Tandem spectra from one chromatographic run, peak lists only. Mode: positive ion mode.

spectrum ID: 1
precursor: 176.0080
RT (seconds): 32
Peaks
74.0092 4.06
77.9871 8.92
86.0011 44.04
86.9953 9.77
88.0006 6.19
95.0081 100.00
95.0373 2.32
96.9998 4.59
99.9922 4.94
104.0136 25.49
104.0774 3.84
106.9969 5.52
107.1356 4.72
116.0035 17.19
117.0041 2.57
119.9990 4.50
120.9643 3.63
125.0104 2.75
136.9904 3.84
146.0058 5.23
146.9996 4.33
166.9731 2.71

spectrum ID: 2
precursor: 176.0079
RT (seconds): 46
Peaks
70.9152 1.56
76.9967 2.96
78.9850 3.25
80.0126 3.00
83.9012 1.33
86.0031 78.08
86.8727 2.64
86.9917 8.09
87.9296 3.45
87.9999 2.46
95.0082 100.00
95.9986 6.52
104.0138 26.05
116.0019 8.92
118.9902 2.63
125.0088 2.57
137.0014 2.55
146.0036 6.06
146.0922 2.11

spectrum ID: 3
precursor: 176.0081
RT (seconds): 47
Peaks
76.9965 14.67
77.9885 2.83
78.9902 2.66
79.0222 3.01
86.0024 50.68
86.9936 15.87
93.0579 1.65
95.0084 100.00
98.9830 3.45
104.0131 24.61
106.9974 3.86
116.0015 29.05
116.9674 2.42
117.0062 4.68
118.9931 3.53
120.9642 3.32
125.0112 13.61
134.9225 2.35
136.9563 1.70
146.0044 3.43

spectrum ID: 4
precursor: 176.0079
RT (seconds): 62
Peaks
76.9964 4.74
78.9775 3.68
86.0034 65.62
86.9923 13.65
95.0084 100.00
95.9975 13.96
104.0105 10.99
105.0035 5.14
106.9983 4.93
116.0054 34.64
119.9990 5.16
125.0103 8.84
136.9986 3.84
138.9758 5.28
146.0036 6.60
147.0022 4.95

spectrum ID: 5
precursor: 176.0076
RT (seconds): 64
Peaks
73.9807 3.70
76.9990 13.29
86.0034 63.48
86.9961 8.95
90.9305 1.97
91.9768 3.14
95.0078 100.00
95.9990 11.53
96.9294 1.68
97.1111 2.02
97.9945 2.73
104.0127 31.10
107.0003 3.55
108.0039 2.71
116.0051 30.08
125.0113 3.01
126.0088 3.57
138.0001 2.53
146.0078 9.52
156.9801 2.64

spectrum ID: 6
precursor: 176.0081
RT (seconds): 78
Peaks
72.9918 5.94
76.9992 12.02
77.9849 17.04
81.9950 4.79
86.0033 49.85
88.0596 2.14
95.0090 100.00
96.0005 15.49
99.0025 7.34
101.1367 2.99
104.0135 49.63
105.0155 11.55
107.0005 4.73
108.9883 5.94
116.0075 20.54
116.9933 4.97
125.0112 10.80
127.0889 4.25
129.0077 5.45
131.0693 3.38
138.9740 3.60

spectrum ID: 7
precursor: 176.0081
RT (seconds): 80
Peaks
76.9952 18.40
80.0342 4.70
86.0020 81.30
86.9933 26.05
87.9916 7.40
95.0089 100.00
95.9988 13.43
96.0832 3.51
98.9908 9.29
100.9812 6.94
104.0145 75.49
105.0011 6.70
106.9961 8.94
107.9901 4.62
108.9946 5.08
109.9883 4.92
116.0077 32.23
120.9613 3.51
125.0113 10.46
146.0094 19.37
147.9999 5.40
155.9376 6.35

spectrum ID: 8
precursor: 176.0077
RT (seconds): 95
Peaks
76.9976 6.66
77.9886 2.07
79.0220 2.94
85.9757 3.05
86.0036 46.68
86.1206 2.49
86.9923 6.29
95.0079 100.00
95.1232 2.33
95.9996 15.48
97.0058 2.54
98.9673 1.75
99.9882 3.41
102.9546 1.79
104.0124 17.88
105.0105 4.35
106.9972 4.25
107.9912 4.09
116.0051 37.13
125.0102 6.85
137.0017 2.99
146.0096 2.75

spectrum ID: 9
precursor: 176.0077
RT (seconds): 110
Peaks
76.9807 3.95
76.9966 16.97
78.0004 3.55
79.0188 6.51
86.0025 21.28
86.9924 8.98
95.0093 100.00
95.9975 10.47
99.0053 2.56
102.9505 2.24
104.0138 33.25
106.9995 5.74
107.9878 1.56
116.0048 36.79
116.0975 1.80
117.0022 5.36
125.0054 2.44
136.9542 3.14
137.0052 8.01
146.0062 7.84
154.9674 2.12
160.9278 2.38

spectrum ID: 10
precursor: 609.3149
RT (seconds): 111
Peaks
280.1214 0.55
391.1936 0.53
407.1893 0.70
409.1979 0.73
410.1867 0.53
452.2009 0.64
474.2702 0.59
477.2729 0.63
490.2290 0.66
494.2755 0.57
520.2613 0.55
528.2872 0.53
545.3088 0.68
546.2885 0.53
555.2874 1.83
556.2725 0.98
573.2975 11.15
574.2989 2.20
591.3064 17.36
592.3068 4.24
593.3179 0.70
609.3177 100.00

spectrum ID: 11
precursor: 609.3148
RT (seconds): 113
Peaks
84.0804 1.39
235.1859 1.19
258.1050 0.76
299.1258 0.77
375.1831 0.84
382.1949 1.05
391.1847 0.78
407.1898 2.05
409.2068 0.80
477.2657 0.79
520.2784 0.81
546.3132 0.72
555.2885 2.62
556.2843 0.73
573.2942 11.26
574.2986 5.36
591.1670 0.76
591.3096 18.64
592.3151 3.79
593.3309 0.80
604.0302 0.71
609.3204 100.00

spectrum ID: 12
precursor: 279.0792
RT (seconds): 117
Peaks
118.0635 3.01
130.0663 3.57
155.0560 2.48
156.0677 5.93
157.0758 12.61
171.0569 3.26
172.0574 4.56
173.0706 10.21
184.0628 4.92
185.0705 35.23
186.0752 6.11
187.0414 2.20
188.0387 3.01
188.0556 3.48
189.0439 2.26
201.0665 4.83
213.0654 2.41
217.0423 13.42
218.0496 16.65
233.0751 4.98
261.0696 100.00
262.0714 6.35

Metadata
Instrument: Maxis II HD Bruker q-TOF
This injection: material: 2-(4-methoxyphenyl)-2,3-dihydrochromen-4-one; run type: standard
Title: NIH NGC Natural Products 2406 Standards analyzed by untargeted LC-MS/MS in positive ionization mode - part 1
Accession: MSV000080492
